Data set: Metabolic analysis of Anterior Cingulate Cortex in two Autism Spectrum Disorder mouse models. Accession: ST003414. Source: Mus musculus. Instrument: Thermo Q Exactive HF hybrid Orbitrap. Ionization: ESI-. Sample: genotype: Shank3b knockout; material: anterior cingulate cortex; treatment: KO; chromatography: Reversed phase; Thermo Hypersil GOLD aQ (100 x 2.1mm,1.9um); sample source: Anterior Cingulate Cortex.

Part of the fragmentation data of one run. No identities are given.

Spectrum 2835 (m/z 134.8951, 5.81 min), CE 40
#mz,I(rel)
99.9261,5
134.8951,100

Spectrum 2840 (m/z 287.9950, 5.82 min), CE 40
#mz,I(rel)
55.9517,8
59.0140,100
68.9230,9
77.0161,9
99.9269,10
120.0317,8
141.9164,10
160.1506,9
170.1088,9
170.8296,8
178.0972,9
196.0099,9
216.8652,8
247.8729,9
256.8948,8
273.0324,9
273.9996,10
277.8180,9

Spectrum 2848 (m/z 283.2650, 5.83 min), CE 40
#mz,I(rel)
70.8154,1
283.2650,100

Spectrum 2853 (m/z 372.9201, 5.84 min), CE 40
#mz,I(rel)
59.0141,100
74.9135,23
74.9182,21
174.9348,22
193.9631,23
264.2957,19
278.7872,21

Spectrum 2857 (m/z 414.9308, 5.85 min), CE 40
#mz,I(rel)
59.0141,100
104.8517,54
170.9689,47
255.0646,53

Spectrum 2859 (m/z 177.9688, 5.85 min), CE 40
#mz,I(rel)
59.0141,100
90.9240,5

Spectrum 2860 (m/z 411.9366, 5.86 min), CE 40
#mz,I(rel)
59.0140,100
148.1852,14
148.9179,13
205.9096,15
235.9742,57
302.2734,19
331.7145,15

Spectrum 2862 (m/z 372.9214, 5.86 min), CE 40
#mz,I(rel)
59.0140,100
80.9713,16
310.7077,20
330.0403,16

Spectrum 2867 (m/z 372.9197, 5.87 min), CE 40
#mz,I(rel)
59.0141,100
69.1690,15
76.2564,15
114.1699,17
115.4166,19
236.9749,21

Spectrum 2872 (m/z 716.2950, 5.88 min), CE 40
#mz,I(rel)
89.0193,100
101.1401,92
129.0677,99
142.9009,99
151.1078,84
216.9552,82
455.4142,88
469.2382,100

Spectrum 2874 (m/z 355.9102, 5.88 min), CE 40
#mz,I(rel)
59.0140,100
68.0884,57
70.9291,56
74.7528,68
202.3651,63

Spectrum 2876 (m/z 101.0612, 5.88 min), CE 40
#mz,I(rel)
99.9261,100
100.9262,27
100.9339,30
101.0611,62

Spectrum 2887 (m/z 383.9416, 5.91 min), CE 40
#mz,I(rel)
59.0138,100
105.0734,36
110.9061,38
189.1362,33
202.9770,38
228.7813,38
235.9725,38
331.8253,35

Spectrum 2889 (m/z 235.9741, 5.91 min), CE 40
#mz,I(rel)
59.0140,100
191.9846,8
235.9742,5

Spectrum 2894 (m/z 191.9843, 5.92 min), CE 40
#mz,I(rel)
59.0140,100
107.9266,6

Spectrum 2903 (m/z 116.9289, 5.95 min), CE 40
#mz,I(rel)
99.9261,34
100.9263,4
116.9289,100

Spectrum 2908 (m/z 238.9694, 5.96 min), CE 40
#mz,I(rel)
59.0140,100
61.0181,4
116.9289,36
142.9249,11
176.8953,7
194.9068,27
211.9459,4
220.9031,5
238.9693,4

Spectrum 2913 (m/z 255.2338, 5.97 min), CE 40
#mz,I(rel)
255.1679,1
255.2337,100
255.3169,1

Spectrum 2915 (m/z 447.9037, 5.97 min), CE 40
#mz,I(rel)
56.5516,80
101.1367,88
302.2761,100
302.3151,84

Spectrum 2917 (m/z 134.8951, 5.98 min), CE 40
#mz,I(rel)
83.0181,1
99.9262,5
134.8951,100

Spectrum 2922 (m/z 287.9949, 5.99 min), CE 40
#mz,I(rel)
59.0140,100
67.0638,9
123.9675,9
279.7920,10

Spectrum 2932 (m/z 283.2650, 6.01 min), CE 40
#mz,I(rel)
70.8155,1
283.2651,100

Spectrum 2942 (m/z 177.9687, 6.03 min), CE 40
#mz,I(rel)
59.0140,100

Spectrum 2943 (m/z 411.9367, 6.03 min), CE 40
#mz,I(rel)
59.0140,100
80.9685,16
101.1392,11
192.2418,13
235.9742,48

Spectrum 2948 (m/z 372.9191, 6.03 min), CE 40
#mz,I(rel)
54.9669,25
59.0140,100
61.0187,21
101.1351,26
129.9016,22

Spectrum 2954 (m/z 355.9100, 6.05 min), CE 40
#mz,I(rel)
59.0141,100
236.1505,53
302.2939,92
327.6525,52

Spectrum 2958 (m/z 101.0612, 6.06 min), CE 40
#mz,I(rel)
99.9261,100
100.9262,32
100.9339,27
101.0248,2
101.0611,55

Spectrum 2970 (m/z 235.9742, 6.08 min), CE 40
#mz,I(rel)
59.0140,100
191.9844,8
235.9740,5

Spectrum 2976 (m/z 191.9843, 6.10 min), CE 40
#mz,I(rel)
59.0141,100
107.9267,8

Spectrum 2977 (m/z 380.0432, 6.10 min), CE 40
#mz,I(rel)
59.0141,36
157.0784,40
227.1587,31
320.0228,100

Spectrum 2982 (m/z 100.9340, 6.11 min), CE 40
#mz,I(rel)
57.0348,10
100.9340,100

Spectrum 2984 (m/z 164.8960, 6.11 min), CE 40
#mz,I(rel)
54.0348,8
95.9350,6
164.8961,100

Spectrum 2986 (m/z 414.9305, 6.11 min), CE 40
#mz,I(rel)
59.0141,65
102.9756,52
205.2554,60
248.0829,56
268.1100,54
302.3020,100

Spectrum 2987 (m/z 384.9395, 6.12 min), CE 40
#mz,I(rel)
59.0140,100
80.9682,23
104.9224,22
193.8867,26
245.2633,29

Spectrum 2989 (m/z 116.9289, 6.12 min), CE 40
#mz,I(rel)
99.9261,34
100.9263,4
116.9289,100

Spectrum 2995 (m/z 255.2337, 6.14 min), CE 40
#mz,I(rel)
63.8079,1
255.2338,100

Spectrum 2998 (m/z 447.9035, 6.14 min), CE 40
#mz,I(rel)
59.6156,95
74.4449,86
74.5009,100
74.7232,94
323.1901,85

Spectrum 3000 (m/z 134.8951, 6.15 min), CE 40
#mz,I(rel)
80.9653,1
99.9260,6
134.8951,100

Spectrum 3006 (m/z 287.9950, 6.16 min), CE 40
#mz,I(rel)
59.0140,100
60.5476,8
61.6782,8
73.1505,8
102.8554,8
129.9104,9
148.7001,11
153.5111,8
269.6631,9

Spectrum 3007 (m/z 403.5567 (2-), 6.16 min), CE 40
#mz,I(rel)
65.2705,16
67.1870,21
73.3793,17
78.9592,100
129.9086,25
302.2849,32
614.0719,22

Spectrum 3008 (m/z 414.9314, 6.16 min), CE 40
#mz,I(rel)
59.0140,100
74.3098,72
80.4919,71
101.1500,77
119.8206,77
155.9257,78
174.4022,73
317.5386,77

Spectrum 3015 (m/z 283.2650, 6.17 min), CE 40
#mz,I(rel)
70.8156,1
283.2651,100

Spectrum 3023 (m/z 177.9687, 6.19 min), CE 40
#mz,I(rel)
59.0141,100

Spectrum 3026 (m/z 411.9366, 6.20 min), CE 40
#mz,I(rel)
59.0141,100
191.9865,18
234.9764,31
235.9752,71
399.3806,17

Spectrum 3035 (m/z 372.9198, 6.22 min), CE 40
#mz,I(rel)
59.0140,100
113.0997,24
236.9722,46
302.2745,34

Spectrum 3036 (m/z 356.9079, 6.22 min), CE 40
#mz,I(rel)
59.0142,86
72.9334,76
135.9574,100
179.0965,77
234.9515,82
317.0581,74

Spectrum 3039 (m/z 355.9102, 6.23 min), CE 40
#mz,I(rel)
52.2671,78
53.1829,85
59.0141,100
75.6539,69
82.5108,79
87.7332,83
195.0908,85
199.5328,81

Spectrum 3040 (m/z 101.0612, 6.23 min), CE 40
#mz,I(rel)
80.0545,5
101.0612,100

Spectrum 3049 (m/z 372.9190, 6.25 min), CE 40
#mz,I(rel)
53.2627,27
59.0141,100
62.7329,24
64.3733,23
68.8684,20
81.6853,30
114.1784,26
115.9210,28
149.6539,24

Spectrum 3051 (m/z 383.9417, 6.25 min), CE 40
#mz,I(rel)
59.0139,100
207.9785,32
235.9734,58
320.2120,26

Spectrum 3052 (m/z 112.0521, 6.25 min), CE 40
#mz,I(rel)
53.5372,2
70.4867,2
106.2667,2
112.0520,100

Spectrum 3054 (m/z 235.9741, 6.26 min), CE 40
#mz,I(rel)
59.0140,100
191.9845,8
235.9742,5

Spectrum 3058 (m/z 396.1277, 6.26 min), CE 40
#mz,I(rel)
75.0902,51
146.0832,100
206.0203,50
277.1246,58

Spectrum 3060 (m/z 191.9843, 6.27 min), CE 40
#mz,I(rel)
59.0140,100
107.9266,6

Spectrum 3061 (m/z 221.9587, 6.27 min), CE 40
#mz,I(rel)
59.0141,100
60.7352,9
91.5027,10
112.6430,11
163.9385,10
164.7304,11
177.9685,49

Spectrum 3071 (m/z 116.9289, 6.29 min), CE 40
#mz,I(rel)
99.9261,35
100.9262,4
116.9289,100

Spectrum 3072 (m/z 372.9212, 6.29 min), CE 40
#mz,I(rel)
59.0140,100
69.0880,29
72.0548,30
115.0477,34
236.9724,33
252.7245,36
285.8862,33
303.9158,33

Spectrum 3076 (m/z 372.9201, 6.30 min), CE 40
#mz,I(rel)
59.0141,100
64.9079,19
149.1425,24
224.0047,20
232.1506,19
236.9754,21
333.0325,19

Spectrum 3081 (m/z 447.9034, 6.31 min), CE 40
#mz,I(rel)
54.5672,86
61.5872,90
74.6524,98
114.1858,100
116.3296,92
216.4212,97
295.4888,99

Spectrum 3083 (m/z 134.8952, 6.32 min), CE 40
#mz,I(rel)
99.9262,5
123.8996,2
134.8951,100
